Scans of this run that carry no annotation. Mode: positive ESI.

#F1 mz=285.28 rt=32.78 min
163.0387, 20
176.0708, 20
177.0217, 18
186.9576, 40
200.9615, 25
202.1458, 26
221.1242, 31
239.2824, 27
240.1482, 21
241.1966, 24
242.1084, 61
243.1241, 46
243.9720, 61
245.0712, 57
257.1384, 100
267.2560, 58
268.0840, 71
269.0842, 24

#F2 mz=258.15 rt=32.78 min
103.0054, 31
144.8387, 22
145.9987, 22
160.1101, 27
173.1728, 27
173.9763, 29
176.1411, 67
187.0515, 45
190.0023, 25
203.0801, 36
204.9812, 36
216.2538, 60
217.1663, 42
218.1379, 100
229.7548, 38
230.2902, 94
240.2952, 49
241.2312, 95

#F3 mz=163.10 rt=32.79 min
78.9507, 3
83.0533, 5
83.9482, 5
94.8700, 4
107.1139, 10
110.0466, 11
116.9275, 13
119.9867, 17
121.0721, 57
121.9790, 32
123.1189, 10
133.9846, 8
134.9361, 100
136.0028, 54
145.0469, 49
147.9136, 4

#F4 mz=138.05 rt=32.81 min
66.9985, 11
67.9920, 8
80.8819, 5
82.0902, 6
93.1220, 3
93.9671, 10
94.9174, 64
95.9624, 100
97.0356, 45
97.9053, 5
108.1053, 5
109.9619, 59
111.0133, 30
119.8745, 17
121.0603, 9

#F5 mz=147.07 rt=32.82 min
90.9914, 20
105.1414, 42
105.9781, 24
117.9467, 3
118.9524, 100
119.9517, 76
129.0613, 53
132.0067, 8
144.1402, 4
144.8633, 7

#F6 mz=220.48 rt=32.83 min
120.8950, 17
136.0755, 58
137.0620, 19
137.8875, 37
161.0332, 36
163.1960, 23
165.0011, 46
173.9424, 18
174.9917, 82
177.1254, 100
178.0262, 89
179.1912, 78
192.0782, 96
193.1711, 59
202.1366, 52
203.1385, 67
204.1740, 44
204.8471, 29

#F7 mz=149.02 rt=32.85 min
80.9882, 11
92.9951, 24
94.9104, 5
96.0478, 4
103.0032, 5
104.9091, 4
106.9212, 85
107.8758, 35
120.9508, 100
122.0516, 52
131.0402, 34
133.0259, 9
134.0238, 8
137.1195, 3

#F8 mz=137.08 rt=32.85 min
81.0362, 11
93.0835, 3
94.0474, 2
94.9342, 100
96.0949, 10
108.9404, 23
109.9709, 33
119.9437, 12
122.0864, 3

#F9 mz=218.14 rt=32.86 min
109.9654, 18
134.0401, 7
135.9315, 24
144.0898, 9
147.0871, 7
149.1110, 23
152.1212, 6
161.1236, 16
161.9944, 52
172.0743, 10
173.1530, 27
175.1743, 34
176.0828, 42
177.1438, 29
187.1510, 7
189.9965, 100
199.9110, 47
203.1681, 18

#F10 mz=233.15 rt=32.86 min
77.0113, 16
134.8928, 11
137.1749, 9
144.9055, 12
151.1431, 19
159.1764, 12
175.1435, 31
177.0581, 39
179.0070, 8
187.0594, 37
188.0358, 9
189.1428, 9
191.2368, 35
191.9260, 42
204.9472, 86
215.1664, 100
216.1465, 25
218.1414, 33

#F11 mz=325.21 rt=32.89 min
213.0550, 4
268.2134, 28
269.1491, 100
297.1097, 3

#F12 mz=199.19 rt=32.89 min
84.0154, 22
93.9379, 10
94.9921, 14
122.0859, 16
122.9294, 12
138.1011, 11
140.0104, 12
143.0492, 38
146.0008, 13
150.8694, 9
156.0004, 6
156.9417, 49
171.0478, 100
171.8217, 23
181.1171, 55
182.1555, 12
184.0829, 46
190.1584, 10

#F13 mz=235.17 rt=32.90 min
112.1276, 2
123.0567, 6
138.1180, 2
139.9259, 3
149.0652, 3
150.1342, 3
151.0199, 6
155.1333, 2
157.0114, 5
175.0410, 4
179.0743, 100
191.0505, 9
191.9827, 2
193.1868, 13
199.0781, 5
207.1500, 15
217.1756, 28
218.1607, 7

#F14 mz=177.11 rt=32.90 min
91.0904, 18
93.9989, 13
96.0958, 8
107.0072, 16
108.9676, 24
121.1523, 22
121.9391, 17
132.9650, 23
134.1424, 32
135.1419, 35
136.0046, 100
147.1182, 10
148.1365, 17
149.1465, 75
150.0439, 38
159.1252, 27
159.9308, 25
162.1130, 22

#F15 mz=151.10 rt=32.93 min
56.9801, 5
69.0193, 12
79.0992, 4
81.0494, 6
93.0451, 10
94.9632, 27
105.1081, 6
107.0573, 32
108.9975, 61
109.9389, 83
111.0708, 100
122.0833, 3
123.0888, 50
123.9898, 68
126.0854, 3
133.0227, 27
134.0514, 37
134.9467, 5

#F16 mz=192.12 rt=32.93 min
59.9729, 8
109.1354, 13
110.0112, 66
110.9765, 17
124.1255, 12
133.0654, 10
136.0750, 12
137.1382, 8
146.8660, 14
149.1392, 26
150.0670, 42
151.1344, 100
152.1241, 15
164.0698, 60
165.1151, 24
174.1752, 20
175.0781, 32
176.7934, 23

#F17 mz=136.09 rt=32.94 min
68.0580, 13
81.9464, 3
92.9524, 11
94.0577, 15
95.0028, 100
95.9195, 3
108.0047, 44
108.9844, 24
110.0003, 3
118.9904, 31
121.0875, 12

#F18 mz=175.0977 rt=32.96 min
97.0678, 5
105.1177, 9
107.1215, 14
116.1016, 4
119.0170, 27
131.1333, 4
132.0710, 4
133.0677, 25
134.0033, 100
135.1211, 29
141.9578, 7
146.0853, 9
147.1588, 64
148.0607, 35
157.1104, 25
158.0233, 16
158.8374, 3
159.9692, 5

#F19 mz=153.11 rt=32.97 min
70.9702, 4
93.0793, 8
94.9778, 3
96.0523, 9
96.9227, 14
106.9422, 14
109.0845, 5
110.0038, 59
111.0133, 48
111.9526, 100
113.0185, 7
120.9106, 7
123.9954, 7
125.1110, 31
125.9290, 54
135.0296, 48
135.9536, 66
138.0556, 5

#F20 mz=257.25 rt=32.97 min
102.9867, 23
137.0169, 20
157.1450, 19
175.0534, 42
177.1641, 21
186.9427, 20
197.0651, 20
211.0950, 25
213.1332, 45
213.9309, 97
215.1962, 73
216.0860, 81
217.1408, 33
228.1787, 19
229.1565, 43
230.0981, 92
239.1117, 100
239.8418, 24

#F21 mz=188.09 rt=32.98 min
97.0676, 7
110.1226, 4
113.8804, 7
119.9380, 6
131.9702, 7
132.8334, 7
134.1505, 6
135.0264, 9
145.1286, 13
146.0947, 26
147.0517, 27
148.0714, 17
159.9786, 37
161.0954, 100
169.9869, 28
171.1301, 12
173.1939, 25
173.8959, 7

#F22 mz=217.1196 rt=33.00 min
84.9231, 5
110.9902, 6
133.1042, 18
145.0280, 6
149.1410, 5
158.2077, 8
160.9463, 13
171.1978, 20
173.1394, 10
175.1014, 100
176.1500, 24
177.1090, 19
188.0974, 7
189.1394, 70
190.0411, 34
199.2403, 22
199.9939, 17
202.0347, 13

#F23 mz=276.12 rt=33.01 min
108.0908, 22
136.1660, 16
142.9780, 24
143.9881, 26
166.1729, 37
179.0444, 15
187.1840, 31
205.2522, 20
221.2358, 17
230.0211, 31
231.2596, 16
233.2782, 44
234.0472, 15
248.1078, 91
250.0344, 20
258.0579, 100
259.1634, 72
262.1438, 32

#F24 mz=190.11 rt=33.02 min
83.0601, 4
108.0235, 10
110.0312, 6
111.1265, 10
119.0694, 11
122.9525, 3
134.1660, 11
147.0952, 13
148.0010, 23
149.0612, 100
150.0076, 82
161.0003, 10
162.0992, 56
163.1062, 30
173.1351, 51
174.1981, 3
175.0730, 16
190.1137, 90

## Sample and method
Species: Spheciospongia vesparium
Instrument: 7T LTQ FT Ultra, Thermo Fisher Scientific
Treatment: inhalant reef water
Method: reverse phase LC, positive ESI, FT-ICR
Material: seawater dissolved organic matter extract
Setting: near-shore hard bottom reef
Project: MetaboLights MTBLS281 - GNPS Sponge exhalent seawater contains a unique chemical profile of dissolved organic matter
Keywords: Coral reef sea water
MassIVE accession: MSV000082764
